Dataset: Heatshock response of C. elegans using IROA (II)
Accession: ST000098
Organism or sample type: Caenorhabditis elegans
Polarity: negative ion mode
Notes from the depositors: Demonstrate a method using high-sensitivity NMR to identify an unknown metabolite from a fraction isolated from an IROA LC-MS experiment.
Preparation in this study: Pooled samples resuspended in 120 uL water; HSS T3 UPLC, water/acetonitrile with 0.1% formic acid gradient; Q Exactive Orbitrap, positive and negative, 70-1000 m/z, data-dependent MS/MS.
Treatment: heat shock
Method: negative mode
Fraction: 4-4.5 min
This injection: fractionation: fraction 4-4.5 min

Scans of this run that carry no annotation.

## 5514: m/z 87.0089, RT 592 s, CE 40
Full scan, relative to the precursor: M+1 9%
m=51.7647;h=15 m=60.0607;h=16 m=74.4351;h=18 m=87.0090;h=100

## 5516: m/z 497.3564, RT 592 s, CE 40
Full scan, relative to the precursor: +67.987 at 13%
m=59.0136;h=5 m=78.9590;h=23 m=140.0116;h=6 m=142.0181;h=6 m=219.0657;h=4 m=294.2906;h=12 m=295.2945;h=37 m=296.2979;h=80 m=297.3012;h=100 m=298.3046;h=52 m=299.3083;h=21

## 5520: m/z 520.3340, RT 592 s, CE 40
m=61.0204;h=14 m=78.9591;h=33 m=96.9700;h=3 m=112.9857;h=100 m=142.0184;h=5 m=145.0874;h=3 m=152.9954;h=12 m=156.0045;h=3 m=219.0641;h=7 m=245.0850;h=4 m=245.1112;h=4 m=440.3354;h=3

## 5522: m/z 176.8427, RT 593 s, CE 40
m=118.9659;h=49 m=146.9608;h=100 m=176.8428;h=98

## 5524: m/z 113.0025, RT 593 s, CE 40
m=68.9955;h=100 m=84.9909;h=4

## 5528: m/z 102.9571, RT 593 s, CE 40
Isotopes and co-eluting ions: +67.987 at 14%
m=57.0343;h=7 m=58.0289;h=5 m=61.9881;h=42 m=73.0205;h=5 m=74.0240;h=11 m=90.0237;h=5 m=99.9261;h=50 m=100.9613;h=100

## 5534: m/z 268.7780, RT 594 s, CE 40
m=126.9047;h=100 m=268.7780;h=19

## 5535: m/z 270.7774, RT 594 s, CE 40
m=126.9047;h=100 m=268.7780;h=6 m=270.7771;h=28

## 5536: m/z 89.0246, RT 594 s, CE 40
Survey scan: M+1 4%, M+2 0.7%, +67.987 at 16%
m=55.1238;h=2 m=55.8020;h=2 m=87.0087;h=3 m=89.0246;h=100

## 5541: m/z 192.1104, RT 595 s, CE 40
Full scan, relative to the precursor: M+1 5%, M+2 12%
m=57.9754;h=4 m=61.9882;h=19 m=68.0669;h=4 m=79.9571;h=5 m=85.0299;h=5 m=87.9257;h=42 m=90.9339;h=21 m=102.9492;h=100 m=103.9207;h=29 m=149.0967;h=20 m=192.1107;h=78

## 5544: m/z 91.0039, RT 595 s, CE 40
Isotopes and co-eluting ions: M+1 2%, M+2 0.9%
m=54.8075;h=15 m=62.1465;h=15 m=69.6259;h=18 m=70.7464;h=17 m=89.0247;h=100

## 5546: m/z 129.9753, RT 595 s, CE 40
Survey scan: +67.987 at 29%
m=61.9881;h=100 m=84.9855;h=6 m=85.0661;h=4 m=87.0454;h=7 m=99.9264;h=6 m=102.0468;h=7 m=102.9892;h=4

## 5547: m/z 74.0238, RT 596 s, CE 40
m=55.0096;h=1 m=56.0130;h=6 m=72.0082;h=2 m=72.0170;h=8 m=74.0238;h=100

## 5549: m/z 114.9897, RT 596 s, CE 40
m=68.9955;h=100 m=99.9263;h=3 m=112.9856;h=6

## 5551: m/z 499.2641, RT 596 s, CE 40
m=59.0137;h=5 m=78.9590;h=25 m=140.0114;h=5 m=142.0179;h=5 m=201.0539;h=3 m=219.0646;h=5 m=295.2926;h=5 m=296.2981;h=27 m=297.3012;h=67 m=298.3047;h=100 m=299.3081;h=68

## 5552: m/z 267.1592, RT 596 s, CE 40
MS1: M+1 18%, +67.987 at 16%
m=126.9047;h=100 m=223.1694;h=5

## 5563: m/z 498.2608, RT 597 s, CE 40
m=59.0134;h=8 m=78.9590;h=31 m=140.0116;h=6 m=142.0182;h=7 m=295.2947;h=18 m=296.2978;h=47 m=297.3011;h=100 m=298.3046;h=80 m=299.3079;h=32

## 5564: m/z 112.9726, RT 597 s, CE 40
m=68.9955;h=100 m=84.9909;h=3

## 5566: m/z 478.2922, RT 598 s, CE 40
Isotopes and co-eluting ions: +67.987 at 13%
m=78.9590;h=10 m=140.0113;h=6 m=196.0378;h=3 m=214.0477;h=4 m=281.2477;h=100 m=282.2511;h=76 m=283.2542;h=20

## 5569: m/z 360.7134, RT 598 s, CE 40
m=61.9883;h=4 m=68.9954;h=6 m=78.9592;h=3 m=112.9858;h=4 m=126.9047;h=100 m=360.7134;h=16

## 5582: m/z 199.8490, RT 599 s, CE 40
m=57.9753;h=100 m=59.0137;h=5 m=61.9882;h=5 m=103.9770;h=5 m=112.9858;h=4 m=139.1124;h=7 m=199.8487;h=6

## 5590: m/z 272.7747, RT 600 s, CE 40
m=126.9047;h=100 m=270.7768;h=21 m=272.7751;h=22

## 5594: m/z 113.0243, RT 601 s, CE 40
m=68.9955;h=100

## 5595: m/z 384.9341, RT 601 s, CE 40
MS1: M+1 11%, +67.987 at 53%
m=61.9881;h=4 m=68.9957;h=10 m=96.9608;h=3 m=112.9856;h=100

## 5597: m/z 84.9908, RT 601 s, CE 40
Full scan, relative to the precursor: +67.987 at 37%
m=82.9545;h=78 m=83.0252;h=37 m=84.9909;h=100

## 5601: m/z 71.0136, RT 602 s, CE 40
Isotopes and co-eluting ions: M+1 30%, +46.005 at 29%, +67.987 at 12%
m=53.0029;h=3 m=54.0063;h=1 m=68.9950;h=4 m=68.9983;h=2 m=71.0137;h=100

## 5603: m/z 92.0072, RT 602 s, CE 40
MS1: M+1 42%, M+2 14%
m=54.6167;h=76 m=55.2166;h=67 m=63.6116;h=71 m=64.9855;h=75 m=77.0556;h=77 m=79.0788;h=100 m=82.4544;h=85

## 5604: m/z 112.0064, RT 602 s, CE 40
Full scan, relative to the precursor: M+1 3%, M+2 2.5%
m=68.9955;h=100 m=84.9909;h=3

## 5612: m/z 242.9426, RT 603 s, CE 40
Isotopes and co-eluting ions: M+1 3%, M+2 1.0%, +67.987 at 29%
m=59.0136;h=3 m=118.9661;h=6 m=146.9608;h=100 m=147.9642;h=3 m=174.9555;h=20

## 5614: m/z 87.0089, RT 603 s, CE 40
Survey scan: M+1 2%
m=64.0738;h=16 m=77.7088;h=15 m=83.6375;h=16 m=87.0091;h=100

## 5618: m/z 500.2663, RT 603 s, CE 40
m=59.0135;h=7 m=78.9590;h=29 m=140.0114;h=5 m=142.0183;h=7 m=201.0536;h=4 m=296.2971;h=13 m=297.3012;h=55 m=298.3046;h=90 m=299.3081;h=100

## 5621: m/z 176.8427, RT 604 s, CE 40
m=118.9659;h=39 m=146.9608;h=73 m=176.8428;h=100

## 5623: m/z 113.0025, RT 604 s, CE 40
m=68.9955;h=100 m=84.9911;h=3

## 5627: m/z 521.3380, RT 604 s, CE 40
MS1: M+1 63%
m=61.0202;h=33 m=78.9590;h=51 m=112.9857;h=100 m=142.0180;h=15 m=152.9950;h=4 m=156.0058;h=7 m=180.9718;h=4 m=201.0549;h=6 m=219.0646;h=7 m=320.2861;h=5 m=324.7804;h=4 m=515.6108;h=5

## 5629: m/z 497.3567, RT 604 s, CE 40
m=59.0137;h=8 m=78.9590;h=27 m=140.0115;h=10 m=196.0378;h=5 m=214.0479;h=8 m=294.2886;h=8 m=295.2938;h=32 m=296.2978;h=66 m=297.3013;h=100 m=298.3044;h=50 m=299.3078;h=20

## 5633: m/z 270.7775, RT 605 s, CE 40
m=126.9047;h=100 m=268.7776;h=7 m=270.7770;h=28

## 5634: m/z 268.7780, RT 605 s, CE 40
m=126.9047;h=100 m=268.7780;h=22

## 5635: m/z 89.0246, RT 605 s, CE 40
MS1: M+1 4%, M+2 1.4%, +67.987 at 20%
m=50.1698;h=3 m=52.2948;h=3 m=80.5416;h=3 m=89.0246;h=100

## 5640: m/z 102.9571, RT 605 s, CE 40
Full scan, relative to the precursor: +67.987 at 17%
m=57.0344;h=16 m=58.0289;h=5 m=61.9881;h=32 m=72.9775;h=4 m=74.0239;h=7 m=99.9262;h=50 m=100.9263;h=6 m=100.9613;h=100

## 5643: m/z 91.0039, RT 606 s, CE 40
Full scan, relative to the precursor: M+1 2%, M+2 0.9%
m=53.5509;h=10 m=57.1893;h=12 m=59.1763;h=10 m=59.9352;h=10 m=72.6674;h=13 m=77.6624;h=14 m=86.4234;h=13 m=89.0248;h=100
